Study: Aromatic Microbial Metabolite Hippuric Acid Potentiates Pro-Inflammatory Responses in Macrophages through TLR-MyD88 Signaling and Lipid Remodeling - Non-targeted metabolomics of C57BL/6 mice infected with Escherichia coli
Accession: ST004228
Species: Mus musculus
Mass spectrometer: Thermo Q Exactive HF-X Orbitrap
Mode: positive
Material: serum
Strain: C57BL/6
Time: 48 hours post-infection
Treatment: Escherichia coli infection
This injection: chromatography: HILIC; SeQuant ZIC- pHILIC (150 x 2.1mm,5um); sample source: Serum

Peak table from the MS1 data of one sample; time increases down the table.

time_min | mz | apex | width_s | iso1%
6.96 | 85.132 | 1.0e6 | 6 | -
6.96 | 177.087 | 1.0e6 | 8 | -
6.96 | 332.171 | 9.8e5 | 10 | 16
6.96 | 497.135 | 6.8e5 | 10 | -
6.96 | 246.134 | 2.9e5 | 51 | -
6.98 | 141.114 | 4.9e6 | 10 | -
6.98 | 204.087 | 4.1e6 | 21 | 10
6.98 | 267.059 | 2.4e6 | 11 | 10
6.98 | 155.046 | 1.7e6 | 11 | -
6.98 | 179.046 | 7.2e5 | 11 | -
6.98 | 93.070 | 2.9e5 | 21 | -
7.00 | 209.056 | 2.4e6 | 11 | 10
7.00 | 126.055 | 9.2e5 | 13 | -
7.00 | 236.059 | 7.5e5 | 7 | -
7.00 | 416.186 | 5.3e5 | 11 | -
7.00 | 308.161 | 5.0e5 | 16 | -
7.00 | 249.185 | 4.5e5 | 52 | -
7.00 | 191.046 | 3.0e5 | 11 | -
7.02 | 212.090 | 1.5e6 | 33 | -
7.02 | 120.081 | 1.1e6 | 11 | -
7.02 | 238.075 | 8.6e5 | 12 | -
7.02 | 256.166 | 4.1e5 | 41 | -
7.02 | 205.103 | 4.0e5 | 8 | -
7.02 | 143.073 | 2.9e5 | 6 | -
7.04 | 148.097 | 3.8e6 | 9 | 9
7.04 | 144.081 | 1.6e6 | 13 | -
7.04 | 409.188 | 1.3e6 | 12 | 33
7.04 | 194.049 | 1.0e6 | 34 | -
7.04 | 81.045 | 5.4e5 | 8 | -
7.04 | 182.049 | 3.8e5 | 9 | -
7.04 | 174.161 | 3.2e5 | 27 | -
7.06 | 135.102 | 4.6e6 | 81 | -
7.06 | 146.060 | 3.1e6 | 12 | 10
7.06 | 159.092 | 1.7e6 | 13 | -
7.06 | 170.060 | 6.7e5 | 12 | -
7.06 | 51.274 | 6.4e5 | 15 | -
7.06 | 249.062 | 5.4e5 | 12 | -
7.06 | 152.038 | 4.0e5 | 13 | -
7.08 | 227.080 | 3.0e6 | 15 | 12
7.08 | 132.081 | 1.1e6 | 16 | -
7.08 | 313.984 | 7.6e5 | 19 | -
7.08 | 51.274 | 5.1e5 | 15 | -
7.08 | 242.050 | 3.8e5 | 7 | -
7.09 | 72.081 | 5.7e6 | 4 | -
7.09 | 148.097 | 4.7e6 | 3 | 7
7.09 | 173.081 | 9.7e5 | 161 | -
7.09 | 212.121 | 4.5e5 | 12 | -
7.11 | 86.060 | 1.6e6 | 60 | -
7.11 | 109.101 | 1.0e6 | 149 | -
7.11 | 217.155 | 6.7e5 | 9 | -
7.11 | 243.054 | 5.7e5 | 15 | -
7.11 | 118.076 | 4.1e5 | 6 | -
7.11 | 270.119 | 3.6e5 | 7 | -
7.13 | 134.118 | 5.6e5 | 26 | -
7.13 | 235.093 | 3.5e5 | 10 | -
7.13 | 196.097 | 3.3e5 | 11 | -
7.13 | 671.178 | 2.9e5 | 28 | -
7.15 | 148.097 | 4.8e6 | 8 | -
7.15 | 115.051 | 4.5e6 | 6 | -
7.15 | 223.097 | 1.2e6 | 195 | -
7.15 | 162.076 | 7.9e5 | 10 | -
7.15 | 137.096 | 6.6e5 | 12 | -
7.17 | 236.150 | 1.3e6 | 9 | -
7.17 | 201.113 | 7.0e5 | 10 | -
7.17 | 183.102 | 6.7e5 | 15 | -
7.17 | 219.123 | 6.2e5 | 11 | -
7.17 | 155.107 | 6.0e5 | 20 | -
7.17 | 95.086 | 5.4e5 | 13 | -
7.17 | 212.071 | 5.1e5 | 12 | -
7.17 | 55.055 | 3.8e5 | 4 | -
7.19 | 122.081 | 3.5e6 | 80 | -
7.19 | 119.086 | 6.7e5 | 11 | -
7.19 | 224.059 | 5.2e5 | 17 | -
7.19 | 165.091 | 5.1e5 | 12 | -
7.21 | 212.090 | 2.0e6 | 21 | -
7.21 | 334.186 | 1.6e6 | 12 | 18
7.21 | 143.082 | 1.4e6 | 13 | -
7.21 | 213.095 | 1.4e6 | 38 | -
7.21 | 669.181 | 7.6e5 | 38 | -
7.21 | 336.202 | 6.8e5 | 8 | -
7.21 | 111.081 | 2.9e5 | 63 | -
7.23 | 84.081 | 4.5e6 | 11 | 5
7.23 | 53.023 | 2.3e6 | 114 | -
7.23 | 118.096 | 1.8e6 | 7 | -
7.23 | 173.093 | 1.4e6 | 18 | -
7.23 | 118.090 | 1.3e6 | 12 | -
7.23 | 198.124 | 1.1e6 | 15 | -
7.23 | 125.096 | 3.8e5 | 34 | -
7.23 | 341.174 | 3.2e5 | 13 | -
7.23 | 652.154 | 2.8e5 | 12 | -
7.24 | 118.084 | 2.5e6 | 9 | -
7.24 | 53.023 | 1.9e6 | 117 | -
7.24 | 160.097 | 1.7e6 | 17 | -
7.24 | 123.097 | 1.1e6 | 10 | -
7.24 | 118.082 | 1.1e6 | 9 | -
7.24 | 176.129 | 1.0e6 | 15 | -
7.24 | 329.175 | 9.5e5 | 10 | -
7.24 | 213.093 | 7.6e5 | 22 | -
7.24 | 356.218 | 6.2e5 | 10 | -
7.24 | 180.069 | 4.9e5 | 8 | -
7.24 | 188.103 | 4.9e5 | 16 | -
7.24 | 96.081 | 4.8e5 | 10 | -
7.24 | 168.069 | 4.5e5 | 25 | -
7.24 | 367.075 | 4.2e5 | 8 | -
7.24 | 153.091 | 4.1e5 | 16 | -
7.24 | 230.114 | 3.4e5 | 12 | -
7.24 | 169.061 | 3.1e5 | 9 | -
7.24 | 367.144 | 2.8e5 | 12 | -
7.26 | 147.048 | 4.4e6 | 9 | 10
7.26 | 345.093 | 4.0e6 | 9 | 15
7.26 | 77.091 | 3.2e6 | 11 | -
7.26 | 250.140 | 3.1e6 | 7 | 8
7.26 | 73.084 | 2.0e6 | 10 | -
7.26 | 159.113 | 1.3e6 | 10 | -
7.26 | 276.127 | 9.7e5 | 9 | -
7.26 | 55.055 | 7.0e5 | 8 | -
7.26 | 189.087 | 6.4e5 | 8 | -
7.26 | 166.108 | 3.2e5 | 17 | -
7.26 | 134.045 | 3.2e5 | 10 | -
7.26 | 170.045 | 3.2e5 | 10 | -
7.28 | 164.074 | 6.5e6 | 9 | 6
7.28 | 90.055 | 5.9e6 | 8 | 4
7.28 | 212.090 | 1.5e6 | 16 | -
7.28 | 70.065 | 1.4e6 | 3 | -
7.28 | 162.051 | 6.4e5 | 17 | -
7.28 | 134.058 | 5.1e5 | 8 | -
7.28 | 118.461 | 5.1e5 | 8 | -
7.28 | 135.081 | 4.9e5 | 15 | -
7.28 | 117.714 | 4.7e5 | 9 | -
7.28 | 221.150 | 3.3e5 | 11 | -
7.28 | 195.075 | 3.1e5 | 13 | -
7.30 | 235.166 | 2.2e6 | 11 | 14
7.30 | 113.035 | 1.2e6 | 12 | -
7.32 | 118.089 | 3.6e6 | 12 | -
7.32 | 140.069 | 1.2e6 | 16 | -
7.32 | 196.064 | 8.7e5 | 12 | -
7.32 | 118.092 | 7.7e5 | 15 | -
7.32 | 203.103 | 4.3e5 | 9 | -
7.32 | 257.147 | 3.2e5 | 6 | -
7.32 | 318.939 | 3.2e5 | 25 | -
7.32 | 250.075 | 3.2e5 | 7 | -
7.34 | 713.068 | 2.3e6 | 15 | -
7.34 | 418.157 | 1.3e6 | 12 | -
7.34 | 282.147 | 1.1e6 | 11 | -
7.34 | 302.160 | 7.7e5 | 11 | -
7.34 | 262.129 | 7.5e5 | 11 | -
7.34 | 163.076 | 5.5e5 | 118 | -
7.34 | 218.139 | 5.1e5 | 6 | -
7.34 | 198.954 | 3.4e5 | 7 | -
7.34 | 292.085 | 2.9e5 | 6 | -
7.36 | 711.071 | 1.9e6 | 13 | -
7.36 | 117.068 | 1.2e6 | 3 | -
7.36 | 717.062 | 9.1e5 | 18 | -
7.36 | 313.984 | 5.5e5 | 6 | -
7.36 | 719.059 | 5.0e5 | 9 | -
7.36 | 670.184 | 4.8e5 | 9 | -
7.36 | 124.088 | 3.6e5 | 15 | -
7.38 | 715.065 | 1.6e6 | 18 | -
7.38 | 709.074 | 1.0e6 | 12 | -
7.38 | 276.144 | 6.0e5 | 11 | -
7.38 | 199.097 | 4.5e5 | 21 | -
7.38 | 177.044 | 3.7e5 | 9 | -
7.38 | 179.041 | 3.5e5 | 7 | -
7.38 | 274.093 | 3.4e5 | 10 | -
7.39 | 203.139 | 1.7e6 | 12 | -
7.39 | 155.011 | 5.7e5 | 8 | -
7.39 | 212.113 | 4.6e5 | 21 | -
7.39 | 338.051 | 3.6e5 | 21 | -
7.41 | 135.102 | 5.3e6 | 25 | -
7.41 | 240.109 | 3.0e6 | 11 | 10
7.41 | 288.145 | 1.3e6 | 10 | -
7.41 | 202.083 | 1.0e6 | 9 | -
7.41 | 326.087 | 5.4e5 | 6 | -
7.41 | 115.708 | 4.8e5 | 12 | -
7.43 | 327.159 | 5.9e6 | 9 | 9
7.43 | 117.068 | 2.7e6 | 13 | -
7.43 | 333.173 | 1.5e6 | 9 | -
7.43 | 219.134 | 3.0e5 | 11 | -
7.45 | 231.134 | 3.0e6 | 7 | 13
7.45 | 237.148 | 1.2e6 | 8 | -
7.45 | 98.060 | 5.2e5 | 7 | -
7.45 | 309.148 | 4.9e5 | 7 | -
7.47 | 75.076 | 4.3e6 | 12 | -
7.47 | 59.061 | 2.6e6 | 67 | -
7.47 | 121.088 | 1.2e6 | 10 | -
7.47 | 354.203 | 6.5e5 | 9 | -
7.49 | 731.241 | 7.8e5 | 8 | 35
7.49 | 157.098 | 7.7e5 | 12 | -
7.49 | 72.539 | 5.5e5 | 11 | -
7.49 | 72.539 | 4.3e5 | 11 | -
7.51 | 162.113 | 4.9e6 | 3 | -
7.51 | 130.159 | 4.9e6 | 27 | -
7.51 | 171.169 | 4.8e6 | 3 | 8
7.51 | 170.093 | 4.4e6 | 3 | -
7.51 | 104.107 | 9.0e5 | 7 | -
7.51 | 116.435 | 5.9e5 | 15 | -
7.51 | 115.708 | 4.9e5 | 8 | -
7.51 | 231.171 | 4.9e5 | 11 | -
7.51 | 257.150 | 4.2e5 | 33 | -
7.51 | 181.009 | 4.1e5 | 9 | -
